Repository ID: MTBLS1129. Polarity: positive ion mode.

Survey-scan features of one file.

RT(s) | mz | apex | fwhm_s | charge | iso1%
228 | 785.922 | 5.0e3 | 3 | - | -
228 | 636.326 | 5.0e3 | 2 | - | -
228 | 659.956 | 4.8e3 | 3 | - | -
228 | 835.445 | 1.2e4 | 2 | 3 | 121
228 | 824.949 | 5.1e3 | 2 | - | -
228 | 636.578 | 4.8e3 | 2 | - | -
229 | 236.999 | 5.4e3 | 19 | - | -
229 | 204.174 | 5.3e3 | 2 | - | -
229 | 802.423 | 7.5e3 | 2 | 3 | 118
230 | 844.254 | 1.3e4 | 2 | - | -
230 | 844.052 | 1.1e4 | 2 | - | -
230 | 844.453 | 1.0e4 | 2 | - | -
230 | 844.650 | 7.0e3 | 3 | - | -
230 | 843.847 | 4.6e3 | 2 | - | -
230 | 165.046 | 6.0e3 | 2 | - | -
230 | 347.085 | 5.0e3 | 2 | - | -
230 | 761.577 | 5.4e3 | 3 | - | -
231 | 167.085 | 3.3e4 | 2 | - | -
231 | 759.569 | 8.4e3 | 23 | - | -
231 | 361.200 | 6.3e3 | 2 | - | -
231 | 152.061 | 5.4e3 | 2 | - | -
232 | 393.225 | 1.0e4 | 4 | - | -
232 | 272.936 | 7.7e3 | 3 | - | -
232 | 866.866 | 7.7e3 | 3 | - | -
232 | 866.667 | 6.7e3 | 2 | - | -
232 | 317.211 | 6.3e3 | 3 | - | -
232 | 867.270 | 5.5e3 | 3 | - | -
233 | 714.808 | 6.3e3 | 2 | - | -
233 | 714.951 | 6.2e3 | 3 | - | -
233 | 833.766 | 6.2e3 | 3 | 3 | 76
233 | 833.930 | 5.2e3 | 2 | - | -
233 | 781.553 | 4.7e3 | 10 | - | -
234 | 279.092 | 9.4e3 | 34 | 1 | 20
234 | 674.532 | 5.4e3 | 2 | - | -
234 | 758.567 | 1.8e4 | 24 | - | -
234 | 784.581 | 9.4e3 | 22 | - | -
234 | 786.596 | 1.0e4 | 24 | - | -
234 | 398.761 | 6.7e3 | 24 | - | -
235 | 596.122 | 8.1e3 | 2 | - | -
235 | 745.151 | 6.8e3 | 2 | - | -
235 | 744.898 | 4.7e3 | 2 | - | -
235 | 596.323 | 1.2e4 | 2 | - | -
235 | 596.521 | 8.6e3 | 2 | - | -
236 | 745.401 | 7.1e3 | 2 | - | -
236 | 596.729 | 5.2e3 | 2 | - | -
236 | 399.769 | 6.6e3 | 27 | - | -
236 | 813.099 | 4.7e3 | 3 | - | -
236 | 813.114 | 5.1e3 | 3 | - | -
237 | 942.236 | 1.0e4 | 8 | - | -
237 | 785.583 | 9.0e3 | 8 | - | -
237 | 760.581 | 1.7e4 | 25 | - | -
237 | 883.343 | 9.4e3 | 4 | - | -
237 | 782.563 | 8.6e3 | 24 | - | -
238 | 942.440 | 9.2e3 | 3 | - | -
238 | 780.542 | 6.8e3 | 3 | - | -
238 | 806.562 | 4.8e3 | 8 | - | -
239 | 883.470 | 9.1e3 | 4 | - | -
239 | 883.654 | 6.4e3 | 4 | - | -
239 | 942.566 | 5.2e3 | 3 | - | -
240 | 785.595 | 5.5e3 | 4 | - | -
240 | 831.680 | 5.7e3 | 2 | - | -
241 | 241.981 | 2.6e4 | 2 | - | -
241 | 316.055 | 1.5e4 | 2 | - | -
241 | 231.907 | 7.7e3 | 28 | - | -
241 | 280.096 | 6.8e3 | 1 | - | -
241 | 273.955 | 5.8e3 | 5 | - | -
241 | 393.224 | 5.1e3 | 3 | - | -
243 | 237.002 | 5.0e3 | 3 | - | -
244 | 538.274 | 1.2e4 | 3 | 1 | 33
244 | 560.262 | 8.8e3 | 3 | 1 | 28
245 | 942.298 | 6.9e3 | 5 | - | -
245 | 942.089 | 6.6e3 | 2 | - | -
245 | 942.495 | 5.9e3 | 3 | - | -
245 | 808.575 | 4.8e3 | 12 | - | -
246 | 279.096 | 8.5e3 | 2 | - | -
246 | 427.267 | 1.4e4 | 3 | 1 | 25
246 | 366.138 | 5.4e3 | 19 | - | -
247 | 706.126 | 7.2e3 | 2 | - | -
247 | 705.875 | 5.4e3 | 2 | 2 | 107
247 | 237.002 | 5.0e3 | 2 | - | -
248 | 296.116 | 7.3e3 | 3 | - | -
248 | 512.197 | 5.4e3 | 16 | - | -
248 | 177.951 | 4.9e3 | 5 | - | -
248 | 299.109 | 6.6e3 | 3 | - | -
250 | 375.234 | 5.1e3 | 3 | - | -
250 | 177.955 | 5.4e3 | 2 | - | -
251 | 279.092 | 8.5e3 | 7 | - | -
251 | 449.198 | 1.3e4 | 3 | - | -
252 | 393.222 | 6.0e3 | 6 | - | -
252 | 213.145 | 5.6e3 | 3 | - | -
253 | 357.136 | 4.8e3 | 3 | - | -
253 | 471.183 | 2.9e4 | 3 | 1 | 19
254 | 261.110 | 5.4e3 | 3 | - | -
254 | 218.151 | 4.8e3 | 22 | - | -
254 | 255.942 | 9.3e3 | 3 | - | -
254 | 279.096 | 8.2e3 | 3 | - | -
255 | 177.951 | 5.4e3 | 6 | - | -
256 | 479.144 | 3.5e4 | 4 | 1 | 19
256 | 472.133 | 7.2e3 | 2 | - | -
256 | 482.142 | 6.9e3 | 3 | - | -
